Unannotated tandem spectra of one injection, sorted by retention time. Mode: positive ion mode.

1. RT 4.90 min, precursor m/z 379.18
vs [> 60 %]: [315.123 / 315.159 / 333.134 / 343.155 / 361.128 / 361.167 / 379.178]
s [25–60 %]: [241.123 / 269.118 / 269.153 / 287.128 / 297.112 / 297.148 / 343.118]

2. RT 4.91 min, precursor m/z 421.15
vs [> 60 %]: [421.148]
s [25–60 %]: [339.160 / 357.134 / 357.171 / 385.169 / 403.131]
m [5–25 %]: [283.133 / 311.128 / 329.139 / 339.123 / 375.141 / 375.188 / 385.128 / 403.188]

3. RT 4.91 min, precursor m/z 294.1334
vs [> 60 %]: [150.092 / 258.113 / 276.123 / 294.134]
m [5–25 %]: [138.092 / 139.039 / 190.086 / 202.123 / 204.102 / 230.118 / 248.128]
w [≤ 5 %]: [111.044 / 249.125 / 276.158]

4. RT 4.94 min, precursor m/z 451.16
vs [> 60 %]: [451.154]
s [25–60 %]: [341.138 / 369.132 / 369.171 / 387.138 / 387.189 / 415.184 / 433.141 / 447.347]
m [5–25 %]: [173.096 / 227.108 / 299.128 / 405.154 / 433.203]

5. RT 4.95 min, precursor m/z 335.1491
vs [> 60 %]: [271.133 / 317.139 / 335.150]
s [25–60 %]: [171.117 / 215.107 / 229.123 / 243.138 / 289.144 / 299.128 / 317.176]
m [5–25 %]: [157.102 / 173.096 / 225.128 / 299.164]

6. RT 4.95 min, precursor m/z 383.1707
vs [> 60 %]: [273.149 / 301.143 / 319.118 / 319.155 / 347.150 / 365.161]
s [25–60 %]: [157.101 / 189.091 / 255.139 / 259.133 / 283.132 / 301.107 / 329.139 / 365.123]

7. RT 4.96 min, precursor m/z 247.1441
vs [> 60 %]: [202.123]
s [25–60 %]: [230.118 / 247.145]
m [5–25 %]: [174.092 / 174.128 / 212.107]
w [≤ 5 %]: [148.112 / 159.117 / 173.084 / 176.107 / 184.113 / 200.094 / 218.105 / 229.136]

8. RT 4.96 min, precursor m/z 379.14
vs [> 60 %]: [379.137]
s [25–60 %]: [227.107 / 241.123 / 255.138 / 269.118 / 269.154 / 287.128 / 297.148 / 315.123 / 315.159 / 333.133 / 343.155 / 361.128 / 361.166]

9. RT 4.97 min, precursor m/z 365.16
vs [> 60 %]: [301.143 / 319.155 / 329.138 / 347.150 / 365.160]
s [25–60 %]: [171.117 / 213.128 / 227.143 / 241.123 / 255.138 / 259.132 / 273.149 / 283.133 / 347.112]

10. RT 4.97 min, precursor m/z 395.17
vs [> 60 %]: [285.149 / 313.143 / 331.155 / 359.150 / 377.161 / 395.171]
s [25–60 %]: [243.138 / 267.138 / 271.133 / 303.159 / 331.118 / 341.139 / 349.165 / 377.122]

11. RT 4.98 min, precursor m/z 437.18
vs [> 60 %]: [355.155 / 373.168 / 401.162 / 419.177]
s [25–60 %]: [119.086 / 227.106 / 299.128 / 309.148 / 313.143 / 327.123 / 327.159 / 355.118 / 373.127 / 419.131]

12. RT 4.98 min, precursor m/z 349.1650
vs [> 60 %]: [285.149 / 331.156 / 349.168]
s [25–60 %]: [157.102 / 229.123 / 243.138 / 257.118 / 257.154 / 267.138 / 285.113 / 303.123 / 303.160 / 313.144 / 331.118]

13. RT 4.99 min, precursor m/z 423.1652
vs [> 60 %]: [405.154 / 423.165]
s [25–60 %]: [295.133 / 299.128 / 313.143 / 341.139 / 359.149 / 377.159 / 387.141]
m [5–25 %]: [225.128 / 297.148 / 323.128 / 331.155 / 341.176]

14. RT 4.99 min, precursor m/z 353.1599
vs [> 60 %]: [271.133 / 289.143 / 317.139 / 335.150 / 353.160]
s [25–60 %]: [159.117 / 201.128 / 229.123 / 243.138 / 261.148 / 289.108 / 299.128 / 307.155 / 335.112]

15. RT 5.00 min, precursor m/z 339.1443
vs [> 60 %]: [229.123 / 257.117 / 275.128 / 293.139 / 303.123 / 321.133 / 339.144]
s [25–60 %]: [159.117 / 173.133 / 187.112 / 215.107 / 233.117 / 247.133 / 321.170]

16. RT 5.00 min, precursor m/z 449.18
vs [> 60 %]: [339.160 / 351.289 / 367.155 / 385.165 / 413.161 / 431.174]
s [25–60 %]: [109.065 / 119.086 / 253.123 / 297.149 / 325.143 / 343.155 / 403.180 / 447.347]

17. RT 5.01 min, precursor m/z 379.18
vs [> 60 %]: [269.117 / 287.128 / 297.148 / 315.122 / 315.159 / 333.133 / 343.155 / 361.129 / 361.167 / 379.177]
s [25–60 %]: [241.122 / 255.138 / 269.153 / 343.118]

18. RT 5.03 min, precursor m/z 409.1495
vs [> 60 %]: [409.148]
s [25–60 %]: [257.117 / 271.134 / 299.128 / 317.139 / 327.123 / 327.160 / 345.134 / 345.171 / 363.144 / 373.128 / 373.166 / 391.134 / 391.185]

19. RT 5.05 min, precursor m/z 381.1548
vs [> 60 %]: [271.133 / 299.128 / 317.139 / 345.134 / 363.145 / 381.155]
s [25–60 %]: [225.128 / 229.123 / 243.138 / 257.117 / 289.144 / 299.164 / 335.150 / 345.171]

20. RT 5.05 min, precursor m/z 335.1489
vs [> 60 %]: [317.140 / 335.150]
s [25–60 %]: [225.128 / 229.123 / 243.138 / 271.133 / 289.144 / 299.128]
m [5–25 %]: [157.102 / 159.117 / 171.117 / 183.117 / 187.112 / 317.176]

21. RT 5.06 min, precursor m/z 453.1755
vs [> 60 %]: [371.147 / 389.161 / 447.347 / 453.176]
s [25–60 %]: [109.065 / 161.096 / 173.097 / 325.143 / 329.139 / 343.154 / 353.137 / 399.138 / 417.149 / 435.164]

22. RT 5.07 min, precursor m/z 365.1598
vs [> 60 %]: [301.143 / 347.151 / 365.161]
s [25–60 %]: [157.101 / 171.117 / 213.128 / 227.107 / 241.122 / 255.138 / 259.133 / 273.149 / 283.133 / 319.155 / 329.139]

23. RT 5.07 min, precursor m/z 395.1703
vs [> 60 %]: [285.149 / 313.143 / 331.155 / 359.150 / 377.161 / 395.171]
s [25–60 %]: [271.133 / 289.143 / 295.132 / 317.139 / 331.118 / 341.139 / 349.128 / 349.167]

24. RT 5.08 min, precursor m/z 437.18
vs [> 60 %]: [327.160 / 355.154 / 373.169 / 401.160 / 419.175]
s [25–60 %]: [227.107 / 267.138 / 299.128 / 309.149 / 313.143 / 337.144 / 373.122 / 383.146 / 419.131]

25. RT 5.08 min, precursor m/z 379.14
vs [> 60 %]: [315.159 / 379.137]
s [25–60 %]: [241.123 / 269.117 / 269.154 / 287.128 / 297.148 / 315.122 / 333.133 / 333.170 / 343.155 / 361.128 / 361.166]
m [5–25 %]: [343.118]

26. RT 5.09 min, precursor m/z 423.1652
vs [> 60 %]: [359.150 / 423.165]
s [25–60 %]: [267.138 / 295.132 / 299.128 / 313.143 / 341.139 / 341.176 / 377.160 / 387.141 / 387.189 / 405.153]
m [5–25 %]: [215.107 / 225.128]

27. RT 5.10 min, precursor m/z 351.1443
vs [> 60 %]: [351.144]
s [25–60 %]: [157.102 / 171.117 / 241.122 / 245.117 / 259.133 / 269.117 / 287.128 / 287.164 / 305.138 / 315.122 / 315.159 / 333.134 / 333.170]

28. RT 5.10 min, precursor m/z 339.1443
vs [> 60 %]: [229.123 / 275.128 / 303.123 / 321.134 / 339.144]
s [25–60 %]: [159.117 / 187.112 / 215.107 / 233.117 / 247.133 / 257.118 / 293.138 / 303.159 / 321.170]

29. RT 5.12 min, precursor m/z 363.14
vs [> 60 %]: [363.144]
s [25–60 %]: [271.133 / 299.128 / 299.164 / 317.139 / 345.134 / 345.172]
m [5–25 %]: [211.113 / 229.122 / 243.138 / 257.117 / 281.154 / 327.123 / 327.160]

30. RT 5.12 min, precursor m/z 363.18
vs [> 60 %]: [299.128 / 317.139 / 345.134 / 345.172 / 363.183]
s [25–60 %]: [215.107 / 225.127 / 229.122 / 243.138 / 253.123 / 257.154 / 271.133 / 299.164 / 327.160]

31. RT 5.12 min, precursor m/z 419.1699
vs [> 60 %]: [419.171]
s [25–60 %]: [401.159]
m [5–25 %]: [211.112 / 267.138 / 281.122 / 281.149 / 295.133 / 309.149 / 313.143 / 327.160 / 337.144 / 355.155 / 373.166 / 383.149]

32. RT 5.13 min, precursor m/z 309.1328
vs [> 60 %]: [217.123 / 245.118 / 263.128 / 291.123 / 309.133]
s [25–60 %]: [159.117 / 175.112 / 199.112 / 201.128 / 203.107 / 227.107 / 245.154 / 273.113 / 291.160]

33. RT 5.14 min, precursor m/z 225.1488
vs [> 60 %]: [85.029 / 123.117 / 207.138]
m [5–25 %]: [107.086 / 121.101 / 125.096 / 149.096 / 151.076 / 167.107 / 225.149]
w [≤ 5 %]: [81.070 / 99.044 / 109.065 / 139.112]

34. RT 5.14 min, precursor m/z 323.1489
vs [> 60 %]: [259.133 / 277.144 / 305.139 / 323.150]
s [25–60 %]: [157.101 / 171.117 / 189.128 / 203.107 / 213.128 / 217.123 / 231.138 / 241.122 / 245.117 / 287.128]

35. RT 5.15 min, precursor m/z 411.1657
vs [> 60 %]: [301.143 / 329.139 / 347.150 / 375.142 / 393.154 / 411.161]
s [25–60 %]: [107.086 / 215.107 / 241.123 / 255.138 / 283.133 / 287.128 / 357.133 / 365.161]

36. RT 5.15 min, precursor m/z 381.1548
vs [> 60 %]: [271.133 / 299.128 / 317.139 / 345.134 / 363.144 / 381.152]
s [25–60 %]: [229.122 / 243.138 / 253.122 / 257.118 / 289.144 / 299.164 / 335.149 / 363.182]

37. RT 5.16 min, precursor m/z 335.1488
vs [> 60 %]: [271.133 / 317.139 / 335.149]
s [25–60 %]: [157.102 / 171.117 / 201.127 / 225.128 / 229.122 / 243.138 / 289.144 / 299.128 / 317.176]
m [5–25 %]: [173.096 / 187.112]

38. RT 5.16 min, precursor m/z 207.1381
vs [> 60 %]: [85.029]
s [25–60 %]: [123.117 / 207.138]
m [5–25 %]: [133.101 / 151.076 / 161.096]
w [≤ 5 %]: [81.070 / 105.070 / 119.086 / 147.081 / 147.117 / 161.133 / 189.090 / 189.127]

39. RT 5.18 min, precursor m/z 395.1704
vs [> 60 %]: [285.149 / 313.143 / 331.154 / 359.150 / 377.161 / 395.169]
s [25–60 %]: [173.097 / 243.138 / 271.133 / 303.159 / 331.117 / 341.139 / 349.166 / 377.122]

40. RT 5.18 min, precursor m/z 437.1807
vs [> 60 %]: [327.159 / 355.155 / 373.166 / 401.162 / 419.174]
s [25–60 %]: [173.097 / 211.113 / 267.138 / 295.132 / 309.148 / 313.143 / 337.143 / 373.121 / 383.149]

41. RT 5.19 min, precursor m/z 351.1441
vs [> 60 %]: [287.128 / 333.134 / 351.144]
s [25–60 %]: [199.112 / 241.123 / 243.138 / 245.118 / 259.133 / 269.117 / 287.164 / 305.138 / 315.123 / 315.159 / 333.171]

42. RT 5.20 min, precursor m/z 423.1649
vs [> 60 %]: [405.152 / 423.162]
s [25–60 %]: [253.123 / 313.143 / 341.139 / 359.150 / 377.161 / 387.141 / 387.189]
m [5–25 %]: [271.133 / 295.132 / 299.128 / 331.154 / 341.176]

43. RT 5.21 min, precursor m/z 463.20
vs [> 60 %]: [157.102 / 293.153 / 381.171 / 399.188 / 427.178 / 445.147 / 445.199 / 447.345]
s [25–60 %]: [109.065 / 133.101 / 159.081 / 173.096 / 267.137 / 279.138]

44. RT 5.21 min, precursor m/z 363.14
vs [> 60 %]: [363.143]
s [25–60 %]: [271.133 / 299.128 / 299.164 / 317.139 / 327.161 / 345.134 / 345.173]
m [5–25 %]: [229.123 / 243.137 / 253.122 / 257.118 / 317.176 / 327.123]

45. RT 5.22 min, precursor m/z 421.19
vs [> 60 %]: [357.171 / 385.168 / 403.181 / 421.190]
s [25–60 %]: [241.123 / 255.139 / 297.148 / 311.128 / 311.164 / 329.138 / 339.160 / 357.133 / 375.140 / 403.129]

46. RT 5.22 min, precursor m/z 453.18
vs [> 60 %]: [325.143 / 343.155 / 371.149 / 389.160 / 399.138 / 435.161 / 447.347]
s [25–60 %]: [95.049 / 109.065 / 123.081 / 133.101 / 297.148 / 361.166 / 417.149]

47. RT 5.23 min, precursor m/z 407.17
vs [> 60 %]: [343.155 / 389.160 / 407.170]
s [25–60 %]: [297.148 / 325.144 / 361.166 / 371.149]
m [5–25 %]: [173.096 / 225.128 / 255.138 / 279.138 / 301.144 / 315.159 / 371.192]

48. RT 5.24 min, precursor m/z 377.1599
vs [> 60 %]: [377.160]
s [25–60 %]: [313.143 / 331.155 / 359.150]
m [5–25 %]: [157.102 / 183.118 / 225.128 / 253.123 / 267.138 / 269.154 / 271.133 / 285.148 / 295.133 / 341.139]

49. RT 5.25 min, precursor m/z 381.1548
vs [> 60 %]: [271.133 / 299.128 / 317.139 / 335.150 / 345.133 / 345.171 / 363.144 / 381.152]
s [25–60 %]: [229.123 / 257.117 / 289.143 / 299.164 / 317.175 / 363.183]

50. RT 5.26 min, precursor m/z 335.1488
vs [> 60 %]: [317.139 / 335.150]
s [25–60 %]: [187.112 / 225.127 / 229.122 / 243.138 / 271.133 / 289.144 / 299.128 / 317.176]
m [5–25 %]: [157.101 / 171.117 / 173.096 / 215.107]

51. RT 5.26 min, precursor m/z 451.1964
vs [> 60 %]: [369.172 / 387.138 / 433.149 / 451.200]
s [25–60 %]: [109.065 / 341.139 / 341.172 / 351.160 / 369.128 / 387.188 / 405.150 / 415.181 / 433.200 / 447.347]

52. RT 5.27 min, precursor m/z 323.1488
vs [> 60 %]: [259.133 / 305.139 / 323.149]
s [25–60 %]: [159.117 / 161.096 / 171.117 / 213.128 / 217.123 / 231.138 / 241.123 / 277.144 / 287.128 / 287.164 / 305.175]

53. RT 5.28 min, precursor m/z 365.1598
vs [> 60 %]: [301.143 / 319.155 / 329.139 / 347.150 / 365.160]
s [25–60 %]: [213.128 / 241.123 / 255.138 / 257.153 / 259.133 / 273.149 / 283.133 / 287.128 / 329.176]

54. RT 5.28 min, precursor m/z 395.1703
vs [> 60 %]: [285.148 / 313.143 / 331.154 / 359.150 / 377.160 / 395.170]
s [25–60 %]: [157.101 / 215.107 / 243.138 / 267.138 / 271.133 / 303.159 / 341.139 / 349.166]

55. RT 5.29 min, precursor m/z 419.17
vs [> 60 %]: [419.170]
s [25–60 %]: [401.158]
m [5–25 %]: [83.049 / 157.101 / 195.117 / 281.153 / 309.148 / 313.144 / 327.160 / 337.143 / 337.180 / 355.155 / 373.166 / 383.147]

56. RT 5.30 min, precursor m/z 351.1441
vs [> 60 %]: [287.128 / 333.133 / 351.143]
s [25–60 %]: [171.117 / 213.127 / 241.122 / 259.133 / 269.117 / 269.153 / 287.164 / 305.138 / 315.122 / 315.159 / 333.170]

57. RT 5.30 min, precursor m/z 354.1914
vs [> 60 %]: [337.165]
s [25–60 %]: [301.143 / 319.154]
m [5–25 %]: [173.096 / 175.112 / 231.138 / 255.138 / 257.153 / 259.132 / 273.149 / 275.164 / 283.133 / 318.140 / 336.148]

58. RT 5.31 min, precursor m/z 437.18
vs [> 60 %]: [355.154 / 373.166 / 401.159 / 419.173]
s [25–60 %]: [109.065 / 203.107 / 225.128 / 299.128 / 309.148 / 313.143 / 327.159 / 337.142 / 383.145 / 391.178]

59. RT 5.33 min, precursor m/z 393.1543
vs [> 60 %]: [393.154]
s [25–60 %]: [283.133 / 301.143 / 311.128 / 329.139 / 329.175 / 347.150 / 357.134 / 375.144]
m [5–25 %]: [241.123 / 255.138 / 287.128 / 311.164 / 375.184]

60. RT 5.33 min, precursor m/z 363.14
vs [> 60 %]: [363.143]
s [25–60 %]: [299.128 / 299.164 / 317.138 / 327.160 / 345.134 / 345.173]
m [5–25 %]: [171.117 / 229.122 / 243.138 / 255.138 / 257.118 / 271.133 / 317.175]

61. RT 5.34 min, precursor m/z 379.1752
vs [> 60 %]: [315.159 / 343.155 / 361.127 / 361.166 / 379.176]
s [25–60 %]: [241.123 / 255.138 / 269.154 / 287.128 / 287.164 / 297.148 / 315.122 / 333.133 / 333.170]

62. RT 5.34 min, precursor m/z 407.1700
vs [> 60 %]: [407.170]
s [25–60 %]: [297.148 / 325.143 / 343.155 / 361.166 / 371.150 / 389.160]
m [5–25 %]: [211.112 / 241.122 / 255.138 / 269.154 / 283.133 / 301.142 / 315.159]

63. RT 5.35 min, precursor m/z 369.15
vs [> 60 %]: [259.134 / 287.128 / 305.138 / 333.133 / 351.144]
s [25–60 %]: [217.123 / 231.138 / 241.122 / 243.138 / 245.117 / 277.144 / 287.163 / 315.123 / 323.151]

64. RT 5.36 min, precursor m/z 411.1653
vs [> 60 %]: [301.143 / 329.139 / 347.150 / 375.142 / 393.152]
s [25–60 %]: [157.102 / 241.123 / 255.139 / 283.133 / 287.128 / 311.128 / 329.175 / 357.135 / 411.163]

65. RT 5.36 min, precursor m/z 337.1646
vs [> 60 %]: [273.149 / 301.143 / 319.119 / 319.155 / 337.165]
s [25–60 %]: [171.117 / 185.133 / 217.123 / 231.138 / 245.154 / 255.138 / 273.113 / 291.123 / 291.159]

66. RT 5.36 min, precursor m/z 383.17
vs [> 60 %]: [273.148 / 301.143 / 319.154 / 347.150 / 365.160]
s [25–60 %]: [159.117 / 173.096 / 217.122 / 241.123 / 245.117 / 255.138 / 259.133 / 283.133 / 329.138]

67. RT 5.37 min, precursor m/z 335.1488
vs [> 60 %]: [317.139 / 335.149]
s [25–60 %]: [225.128 / 229.123 / 243.138 / 271.133 / 289.144 / 299.128 / 317.175]
m [5–25 %]: [157.101 / 159.117 / 171.117 / 201.128 / 227.143]

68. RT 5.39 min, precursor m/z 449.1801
vs [> 60 %]: [449.186]
s [25–60 %]: [367.155 / 385.165 / 413.156 / 431.170]
m [5–25 %]: [119.086 / 133.102 / 293.152 / 339.160 / 357.170 / 371.150 / 395.148 / 403.176 / 447.351]

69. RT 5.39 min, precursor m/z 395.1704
vs [> 60 %]: [297.148 / 315.122 / 315.159 / 333.133 / 333.170 / 343.155 / 361.128 / 361.166 / 379.132 / 379.181]
s [25–60 %]: [187.112 / 287.128 / 287.164 / 351.145]

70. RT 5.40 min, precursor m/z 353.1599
vs [> 60 %]: [271.133 / 289.143 / 307.154 / 317.139 / 335.149]
s [25–60 %]: [171.117 / 201.128 / 229.123 / 243.138 / 247.133 / 261.148 / 275.128 / 299.128 / 353.160]

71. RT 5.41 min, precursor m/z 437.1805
vs [> 60 %]: [355.154 / 373.165 / 419.172]
s [25–60 %]: [119.086 / 187.113 / 267.138 / 285.148 / 309.149 / 313.143 / 327.159 / 345.171 / 383.149 / 391.179 / 401.159]

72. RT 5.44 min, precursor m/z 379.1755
vs [> 60 %]: [315.159 / 361.165 / 379.176]
s [25–60 %]: [241.123 / 255.138 / 269.118 / 269.154 / 287.128 / 297.148 / 315.122 / 333.133 / 333.171 / 343.154 / 361.127]

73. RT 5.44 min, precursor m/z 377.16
vs [> 60 %]: [377.159]
s [25–60 %]: [285.148 / 313.143 / 331.154 / 341.139 / 359.150]
m [5–25 %]: [107.086 / 229.122 / 239.143 / 267.138 / 271.133 / 295.133 / 341.176 / 359.188]

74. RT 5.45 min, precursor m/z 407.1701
vs [> 60 %]: [407.170]
s [25–60 %]: [297.148 / 315.159 / 325.144 / 343.155 / 361.166 / 371.147 / 389.160]
m [5–25 %]: [173.096 / 269.152 / 283.133 / 325.180 / 371.190 / 389.208]

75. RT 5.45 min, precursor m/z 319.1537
vs [> 60 %]: [319.155]
s [25–60 %]: [227.143 / 255.138 / 273.149 / 301.144]
m [5–25 %]: [119.086 / 157.102 / 159.117 / 171.117 / 173.096 / 185.133 / 199.112 / 213.127 / 231.138]

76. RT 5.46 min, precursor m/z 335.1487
vs [> 60 %]: [317.139 / 335.148]
s [25–60 %]: [229.123 / 243.138 / 271.133 / 289.144 / 299.128]
m [5–25 %]: [145.102 / 157.101 / 187.112 / 215.107 / 225.128 / 299.164 / 317.176]

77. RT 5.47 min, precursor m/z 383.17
vs [> 60 %]: [273.149 / 301.143 / 319.155 / 347.150 / 365.161]
s [25–60 %]: [187.112 / 231.139 / 241.123 / 255.138 / 259.133 / 283.132 / 305.139 / 319.118 / 329.139]

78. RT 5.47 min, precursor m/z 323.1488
vs [> 60 %]: [259.133 / 305.138 / 323.149]
s [25–60 %]: [119.086 / 159.117 / 171.117 / 213.128 / 217.122 / 231.138 / 241.122 / 277.144 / 287.128 / 287.163 / 305.175]

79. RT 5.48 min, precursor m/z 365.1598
vs [> 60 %]: [301.143 / 319.154 / 347.150 / 365.160]
s [25–60 %]: [145.102 / 171.117 / 213.127 / 241.123 / 255.138 / 259.133 / 273.149 / 283.133 / 329.139 / 329.175]

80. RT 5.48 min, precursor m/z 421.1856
vs [> 60 %]: [421.189]
s [25–60 %]: [339.159 / 357.170 / 385.167 / 403.138 / 403.183]
m [5–25 %]: [159.081 / 173.097 / 297.148 / 311.164 / 357.133 / 367.155 / 375.141 / 375.183]

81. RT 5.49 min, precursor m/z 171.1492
vs [> 60 %]: [89.071 / 171.149]
m [5–25 %]: [83.086]

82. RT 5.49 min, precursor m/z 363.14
vs [> 60 %]: [363.143]
s [25–60 %]: [299.128 / 299.164 / 317.139 / 317.175 / 327.159 / 345.134 / 345.171]
m [5–25 %]: [183.117 / 253.122 / 253.159 / 271.133 / 271.169 / 281.153]

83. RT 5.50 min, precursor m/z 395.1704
vs [> 60 %]: [313.143 / 331.154 / 359.149 / 377.160 / 395.170]
s [25–60 %]: [173.096 / 243.138 / 269.153 / 271.133 / 285.148 / 289.143 / 303.159 / 341.138 / 349.165]

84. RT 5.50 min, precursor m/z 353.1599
vs [> 60 %]: [243.138 / 271.133 / 289.143 / 307.154 / 317.138 / 335.149 / 353.160]
s [25–60 %]: [173.132 / 187.112 / 201.128 / 229.123 / 247.133 / 261.148 / 299.127]

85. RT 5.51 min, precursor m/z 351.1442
vs [> 60 %]: [287.128 / 351.143]
s [25–60 %]: [171.117 / 217.123 / 241.123 / 259.133 / 269.117 / 269.154 / 287.164 / 305.138 / 315.122 / 315.159 / 333.133 / 333.170]

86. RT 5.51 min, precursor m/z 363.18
vs [> 60 %]: [299.164 / 345.171 / 363.183]
s [25–60 %]: [171.117 / 229.123 / 253.123 / 271.133 / 271.169 / 281.153 / 299.128 / 317.139 / 317.175 / 327.159 / 345.134]

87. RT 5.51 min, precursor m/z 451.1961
vs [> 60 %]: [173.096 / 267.139 / 327.159 / 369.170 / 387.137 / 387.188 / 397.166 / 415.179 / 433.147 / 433.195]
s [25–60 %]: [107.086 / 145.101 / 253.123 / 351.158]

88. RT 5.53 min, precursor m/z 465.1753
vs [> 60 %]: [465.170]
s [25–60 %]: [107.086 / 133.102 / 383.142 / 383.193 / 401.156 / 447.157 / 447.345]
m [5–25 %]: [109.065 / 119.086 / 123.081 / 355.154 / 411.181 / 429.152]

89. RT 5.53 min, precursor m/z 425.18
vs [> 60 %]: [343.155 / 361.165 / 371.146 / 389.160 / 407.171 / 425.181]
s [25–60 %]: [107.086 / 173.096 / 215.107 / 297.148 / 301.143 / 315.159 / 325.144 / 361.128]

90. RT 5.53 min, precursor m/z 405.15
vs [> 60 %]: [405.153]
m [5–25 %]: [172.134 / 285.148 / 295.133 / 295.169 / 313.143 / 323.164 / 341.139 / 341.176 / 359.147 / 369.129 / 369.173 / 387.138 / 387.187]

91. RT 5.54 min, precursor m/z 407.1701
vs [> 60 %]: [407.169]
s [25–60 %]: [325.144 / 343.155 / 371.149 / 389.158]
m [5–25 %]: [255.139 / 269.154 / 283.133 / 297.148 / 301.143 / 315.159 / 329.138 / 347.150 / 361.166]

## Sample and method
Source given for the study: environmental samples
Acquired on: Q Exactive
Preparation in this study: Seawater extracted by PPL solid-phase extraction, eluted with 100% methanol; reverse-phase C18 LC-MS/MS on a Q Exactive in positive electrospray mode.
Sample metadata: method: C18 reverse phase, positive ESI, Q Exactive; material: seawater dissolved organic matter; extract: PPL solid-phase extraction, methanol elution
Title: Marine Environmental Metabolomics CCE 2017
